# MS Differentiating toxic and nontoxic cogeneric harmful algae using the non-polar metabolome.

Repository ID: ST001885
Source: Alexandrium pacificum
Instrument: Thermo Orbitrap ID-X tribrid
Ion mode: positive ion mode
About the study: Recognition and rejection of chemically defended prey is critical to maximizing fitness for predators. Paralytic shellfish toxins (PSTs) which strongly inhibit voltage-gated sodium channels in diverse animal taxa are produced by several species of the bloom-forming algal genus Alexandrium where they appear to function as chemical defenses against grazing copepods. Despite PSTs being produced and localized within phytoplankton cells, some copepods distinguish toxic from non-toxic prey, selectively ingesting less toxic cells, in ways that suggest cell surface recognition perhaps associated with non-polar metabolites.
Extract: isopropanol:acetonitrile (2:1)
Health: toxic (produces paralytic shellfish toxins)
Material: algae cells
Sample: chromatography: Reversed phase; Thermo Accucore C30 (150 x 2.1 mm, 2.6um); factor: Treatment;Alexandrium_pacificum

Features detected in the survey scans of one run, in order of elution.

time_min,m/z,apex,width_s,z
2.87,635.467,7.6e5,2,1
2.87,870.609,7.3e5,3,-
2.87,848.588,6.2e5,4,1
2.87,1046.677,6.0e5,4,1
2.87,1060.693,5.7e5,3,1
2.88,1554.997,3.5e6,3,1
2.88,866.672,1.8e6,4,1
2.88,813.526,1.3e6,3,1
2.88,333.242,1.3e6,4,1
2.88,574.468,8.7e5,3,-
2.88,769.489,7.1e5,4,-
2.88,340.357,5.5e5,4,-
2.88,816.641,5.3e5,3,-
2.89,720.520,1.8e6,5,1
2.89,718.525,7.6e5,3,1
2.89,841.578,6.9e5,5,1
2.89,812.512,6.8e5,4,1
2.89,688.536,5.9e5,3,-
2.89,824.625,5.9e5,4,-
2.89,807.445,5.7e5,4,-
2.90,756.541,3.6e6,3,1
2.90,744.541,2.6e6,3,1
2.90,988.599,1.8e6,3,1
2.90,784.573,1.2e6,6,1
2.90,850.560,1.1e6,6,1
2.90,742.476,1.0e6,6,1
2.90,852.620,6.7e5,3,1
2.90,173.448,6.7e5,6,-
2.90,638.499,5.8e5,10,1
2.90,930.540,5.4e5,4,1
2.90,437.483,3.4e6,4,1
2.90,696.520,1.9e6,4,1
2.90,826.619,1.2e6,4,1
2.90,530.442,9.8e5,5,1
2.90,1941.122,7.7e5,4,1
2.91,840.641,1.4e6,4,1
2.91,717.470,1.0e6,5,1
2.91,975.667,9.5e5,3,1
2.91,636.484,9.2e5,3,1
2.91,1000.599,7.1e5,3,1
2.91,364.357,5.4e5,3,-
2.92,612.483,2.5e6,4,1
2.92,718.504,1.3e6,4,1
2.92,740.546,1.2e6,4,1
2.92,617.439,1.1e6,4,1
2.92,780.493,9.7e5,3,1
2.92,701.477,8.9e5,4,1
2.92,724.551,7.1e5,3,1
2.92,748.551,6.1e5,4,1
2.92,681.368,5.6e5,3,-
2.93,640.515,1.1e6,4,1
2.93,958.558,1.1e6,4,1
2.93,436.342,8.9e5,9,-
2.93,699.460,7.9e5,7,-
2.93,880.651,5.9e5,3,1
2.94,958.698,1.4e6,5,1
2.94,722.536,9.8e5,7,-
2.94,772.573,8.9e5,3,1
2.95,760.665,7.9e5,5,-
2.95,561.451,5.7e5,6,1
2.95,875.636,5.7e5,3,1
2.95,596.489,5.3e5,6,1
2.96,796.615,3.1e6,4,1
2.96,413.421,8.8e5,4,1
2.96,759.743,7.2e5,2,1
2.96,869.574,5.5e5,7,1
2.97,391.366,1.5e6,4,1
2.97,871.620,1.1e6,3,1
2.97,442.473,9.2e5,5,1
2.98,846.609,3.9e6,4,1
2.98,793.487,2.2e6,3,1
2.98,767.486,1.9e6,10,1
2.98,759.661,1.1e6,6,-
2.98,414.442,9.4e5,5,1
2.99,696.578,5.6e5,8,-
3.01,770.557,3.0e6,3,1
3.01,790.562,2.3e6,6,1
3.01,706.719,1.7e6,4,1
3.01,633.452,1.0e6,3,-
3.01,664.515,7.5e5,5,-
3.01,577.446,6.6e5,5,1
3.01,838.528,6.5e5,3,1
3.01,554.514,6.4e5,3,-
3.01,677.478,6.4e5,7,1
3.01,668.546,6.1e5,5,1
3.01,524.504,5.3e5,4,1
3.01,840.562,3.8e6,3,1
3.01,746.536,3.4e6,3,1
3.01,801.553,3.0e6,3,1
3.01,574.468,2.9e6,3,1
3.01,1607.028,1.2e6,3,1
3.01,774.567,9.7e5,3,1
3.01,1007.570,8.1e5,5,1
3.01,622.504,7.6e5,6,1
3.01,884.604,6.9e5,8,-
3.01,771.589,6.4e5,3,1
3.01,1611.984,6.1e5,3,1
3.02,714.531,9.7e5,6,1
3.02,1007.860,8.0e5,3,1
3.03,662.499,3.9e6,10,1
3.03,752.589,3.7e6,3,1
3.03,828.599,1.8e6,4,1
3.03,691.534,8.3e5,3,-
3.03,770.614,8.1e5,4,1
3.03,508.556,7.0e5,4,1
3.03,710.499,6.4e5,6,1
3.03,824.531,5.3e5,4,1
3.04,744.520,2.4e6,5,1
3.04,736.572,8.3e5,4,1
3.04,885.607,5.4e5,5,-
3.05,772.551,1.2e6,4,1
3.05,756.493,9.6e5,4,1
3.05,727.493,6.7e5,4,1
3.05,814.598,5.4e5,3,1
3.06,978.615,3.1e6,4,1
3.06,749.475,9.6e5,6,1
3.06,803.586,9.0e5,5,-
3.06,899.584,7.4e5,6,1
3.06,983.570,6.0e5,4,-
3.06,909.679,5.9e5,4,-
3.07,621.473,9.1e5,6,-
3.07,712.572,5.4e5,5,1
3.08,758.557,1.4e6,4,1
3.08,742.583,1.1e6,3,1
3.08,1066.652,1.0e6,4,1
3.08,639.483,9.5e5,4,1
3.08,737.472,6.7e5,3,-
3.08,589.446,6.1e5,6,1
3.09,802.583,1.6e6,5,-
3.09,674.536,8.9e5,7,1
3.09,766.619,7.6e5,6,-
3.09,687.481,7.4e5,3,1
3.09,717.470,5.4e5,3,1
3.10,708.562,3.6e6,4,1
3.10,682.525,2.0e6,8,1
3.10,651.460,1.6e6,4,1
3.10,690.531,1.5e6,11,-
3.10,646.504,1.4e6,9,1
3.10,784.513,1.3e6,5,-
3.10,338.342,1.3e6,9,1
3.10,751.491,1.3e6,7,1
3.10,793.486,1.1e6,3,1
3.10,752.604,1.0e6,4,1
3.10,713.518,9.5e5,4,-
3.10,868.570,8.9e5,3,1
3.10,419.316,8.8e5,4,-
3.10,675.676,6.8e5,4,-
3.10,619.455,5.5e5,4,1
3.11,724.534,2.5e6,3,1
3.11,667.455,1.7e6,8,1
3.11,649.444,1.0e6,5,1
3.11,636.483,1.0e6,6,1
3.12,764.546,1.1e6,5,1
3.12,842.578,3.9e6,3,1
3.12,1611.059,2.4e6,2,1
3.12,1616.015,1.7e6,3,1
3.12,622.423,1.5e6,3,1
3.12,840.543,8.8e5,4,1
3.12,627.462,8.8e5,4,1
3.12,860.625,8.7e5,7,1
3.12,614.499,7.4e5,4,-
3.12,672.520,7.3e5,6,1
3.12,884.625,6.0e5,3,-
3.12,597.439,5.5e5,3,-
3.13,1439.022,1.7e6,3,1
3.13,620.489,1.3e6,7,1
3.13,876.656,9.9e5,5,-
3.13,698.499,9.4e5,4,1
3.13,635.467,8.9e5,4,-
3.13,644.489,7.2e5,6,1
3.13,173.448,6.3e5,9,-
3.13,754.562,6.3e5,4,1
3.13,692.489,6.0e5,5,1
3.14,670.468,2.8e6,3,1
3.14,740.546,1.5e6,4,1
3.14,808.573,5.8e5,3,-
3.15,610.447,3.9e6,4,1
3.15,826.546,1.3e6,3,1
3.15,798.588,8.4e5,7,1
3.15,760.513,7.3e5,5,1
3.16,587.410,1.3e6,4,1
3.16,714.531,1.1e6,6,1
3.16,649.458,9.2e5,4,1
3.16,843.502,7.0e5,4,1
3.16,634.504,5.4e5,3,-
3.17,686.557,3.2e6,4,1
3.17,832.594,2.1e6,6,1
3.17,730.583,1.1e6,4,1
3.17,383.400,7.5e5,4,1
3.17,930.645,7.4e5,6,1
3.17,877.660,5.3e5,6,-
3.18,722.557,3.0e6,3,1
3.18,605.420,2.2e6,4,1
3.18,906.538,1.6e6,4,1
3.18,598.447,1.1e6,4,1
3.18,787.464,1.1e6,4,1
3.18,331.227,9.9e5,4,1
3.18,1386.921,7.5e5,2,1
3.19,664.536,2.8e6,3,1
3.19,870.588,2.0e6,6,1
3.19,638.499,1.9e6,4,1
3.19,841.579,1.3e6,7,-
3.19,844.630,1.1e6,6,-
3.19,616.515,1.0e6,3,1
3.19,799.554,9.9e5,3,1
3.19,478.389,9.7e5,7,1
3.19,797.556,8.7e5,3,1
3.19,582.546,7.5e5,6,1
3.19,742.562,7.0e5,4,1
3.19,643.455,6.6e5,3,1
3.19,1231.815,6.4e5,3,1
3.19,828.599,6.1e5,6,1
3.19,433.331,6.0e5,7,1
3.20,812.604,1.3e6,6,1
3.20,611.467,7.4e5,4,-
3.20,694.562,6.2e5,4,1
3.20,955.618,5.3e5,3,-
3.21,814.583,2.5e6,4,1
3.21,818.578,1.3e6,3,1
3.21,624.483,9.1e5,5,1
3.21,652.515,7.4e5,3,1
3.21,770.557,7.3e5,8,1
3.21,642.473,6.3e5,9,-
3.21,738.515,5.7e5,4,-
3.21,954.615,5.4e5,5,-
3.23,1021.592,1.5e6,4,1
3.24,728.567,1.9e6,4,1
3.24,1744.199,1.6e6,3,1
3.24,838.619,8.5e5,4,1
3.24,856.558,6.7e5,4,-
3.25,904.599,1.0e6,3,1
3.25,784.557,6.8e5,4,-
3.26,788.604,2.0e6,4,1
3.26,712.515,6.4e5,4,1
3.27,810.528,1.2e6,5,1
3.27,1644.168,7.8e5,3,1
3.27,714.531,5.9e5,9,-
3.28,297.279,1.1e6,4,-
3.28,858.540,9.0e5,4,1
3.28,868.672,8.7e5,4,-
3.28,173.448,7.1e5,7,-
3.29,368.389,3.7e6,4,1
3.29,674.520,1.5e6,3,1
3.29,1544.137,1.1e6,3,1
3.30,653.441,1.5e6,3,1
3.30,716.546,1.1e6,5,1
3.30,846.521,1.1e6,4,1
3.30,746.557,9.9e5,3,1
3.30,710.497,7.2e5,4,1
3.31,1425.006,3.0e6,3,1
3.31,612.462,3.0e6,4,1
3.31,698.499,2.5e6,5,1
3.31,754.562,1.5e6,4,1
3.31,1400.982,9.5e5,3,1
3.32,607.436,3.0e6,4,1
3.32,589.425,1.5e6,4,1
3.32,620.510,1.5e6,4,1
3.32,808.524,8.7e5,3,1
3.33,716.567,2.6e6,4,1
3.33,845.517,1.9e6,5,-
3.33,465.514,1.6e6,4,1
3.33,574.447,1.1e6,3,1
3.33,600.462,8.5e5,3,1
3.33,636.520,7.8e5,4,1
3.33,645.392,6.7e5,3,1
3.34,740.531,1.2e6,3,1
3.34,830.614,1.1e6,17,1
3.34,333.242,1.0e6,4,-
3.34,636.462,1.0e6,4,1
3.34,1235.846,1.0e6,3,1
3.34,804.598,8.7e5,3,1
3.34,823.568,6.5e5,4,1
3.34,570.452,6.1e5,3,-
3.35,640.515,4.2e6,4,1
3.35,447.347,3.9e6,8,1
3.35,736.513,3.2e6,3,1
3.35,762.531,1.9e6,3,1
3.35,366.373,1.0e6,4,1
3.35,664.515,9.7e5,5,1
3.35,719.486,6.8e5,3,1
3.35,648.520,5.3e5,5,1
3.35,645.470,2.3e6,3,1
3.35,534.452,2.1e6,4,1
3.35,668.546,2.1e6,3,1
3.35,816.562,2.1e6,4,1
3.35,548.467,1.0e6,4,1
3.35,478.389,8.5e5,3,-
3.35,436.342,7.4e5,4,1
3.35,821.517,6.7e5,3,1
3.35,692.546,6.3e5,3,-
3.36,903.667,4.0e6,4,1
3.36,492.405,2.8e6,4,1
3.36,469.329,1.1e6,9,1
3.36,684.541,8.2e5,5,-
3.37,824.646,1.7e6,4,1
3.37,712.572,9.2e5,6,1
3.37,814.583,9.1e5,5,1
3.37,754.619,8.9e5,4,1
3.37,536.588,6.4e5,5,-
3.37,689.496,5.4e5,6,1
3.38,590.445,2.2e6,4,1
3.40,843.755,4.1e6,6,1
3.40,874.619,3.3e6,4,1
3.40,442.473,3.1e6,6,1
3.40,806.541,3.1e6,4,1
3.40,865.579,1.9e6,4,-
3.40,894.944,6.8e5,4,1
3.41,470.504,2.6e6,6,1
3.41,880.928,2.1e6,4,1
3.41,1212.213,1.7e6,3,1
3.41,512.551,7.5e5,4,1
3.41,629.476,7.4e5,9,1
3.41,703.491,6.1e5,5,-
3.41,624.520,5.7e5,10,-
3.42,865.737,1.1e6,5,1
3.42,726.567,6.7e5,4,1
3.43,441.453,2.3e6,5,1
3.43,859.539,1.3e6,4,1
3.43,589.483,6.8e5,7,1
3.43,633.487,6.3e5,3,-
3.44,616.461,2.5e6,4,1
3.44,843.646,1.3e6,4,1
3.44,762.565,7.2e5,3,1
3.44,863.599,7.0e5,5,1
3.44,600.520,6.9e5,6,-
3.45,787.693,1.1e6,7,1
3.45,576.483,8.1e5,3,1
3.45,698.536,6.4e5,8,-
3.45,652.551,5.6e5,8,1
3.46,628.551,1.2e6,4,1
3.46,954.703,1.1e6,5,1
3.46,889.511,5.7e5,3,1
3.46,1256.736,5.6e5,5,1
3.46,853.579,2.5e6,5,-
3.46,631.433,2.5e6,3,1
3.46,780.620,2.3e6,4,1
3.46,603.460,1.4e6,6,1
3.46,547.472,8.7e5,4,1
3.47,774.588,3.5e6,5,1
3.47,654.509,3.2e6,3,1
3.47,650.535,1.1e6,6,1
3.47,668.583,9.1e5,6,1
3.47,760.573,6.8e5,4,1
3.47,1005.859,6.1e5,3,1
3.47,478.389,5.9e5,5,1
3.48,866.578,3.0e6,4,1
3.48,824.604,2.2e6,4,1
3.48,609.451,1.5e6,4,1
3.48,698.557,6.9e5,4,1
3.48,682.598,6.0e5,6,1
3.48,692.582,5.9e5,4,1
3.48,587.467,5.9e5,2,1
3.48,591.441,5.6e5,4,1
3.49,638.478,3.7e6,4,1
3.49,744.520,2.1e6,3,1
3.49,655.433,2.0e6,5,1
3.49,605.477,1.6e6,8,1
3.49,615.441,8.9e5,4,1
3.49,856.630,8.8e5,4,1
3.49,648.520,7.3e5,8,1
3.49,594.473,5.6e5,4,1
3.50,598.504,4.1e6,4,1
3.50,581.478,3.1e6,4,1
3.50,718.562,3.1e6,6,1
3.50,837.584,2.7e6,6,1
3.50,789.479,2.5e6,6,1
3.50,1585.067,2.2e6,3,1
3.50,633.451,1.8e6,3,1
3.50,835.568,1.7e6,6,1
3.50,563.467,1.5e6,3,1
3.50,899.672,1.2e6,4,1
3.50,1568.041,1.0e6,3,1
3.50,1585.569,7.9e5,3,2
3.50,1416.968,7.1e5,3,1
3.50,359.258,5.9e5,3,-
3.50,620.489,5.7e5,6,1
3.50,313.274,5.5e5,5,-
3.51,572.467,3.5e6,3,1
3.51,1551.014,1.5e6,4,1
3.51,646.504,1.3e6,4,1
3.51,812.556,1.2e6,4,1
3.51,703.511,6.1e5,3,1
3.51,662.478,5.3e5,4,-
3.52,716.546,2.8e6,6,1
3.52,766.547,2.3e6,4,1
3.53,792.562,1.3e6,5,1
3.53,639.498,6.2e5,6,1
3.54,744.578,1.0e6,4,1
3.55,812.604,2.3e6,8,1
3.55,674.536,1.5e6,7,1
3.55,644.487,7.2e5,3,-
3.55,702.567,7.0e5,4,-
3.56,930.615,1.1e6,4,1
3.57,423.431,8.7e5,6,-
3.57,576.462,8.7e5,3,-
3.57,842.578,8.6e5,4,1
3.58,736.594,2.0e6,3,1
3.58,762.528,1.7e6,4,1
3.58,1099.639,9.7e5,3,1
3.58,588.462,7.4e5,7,1
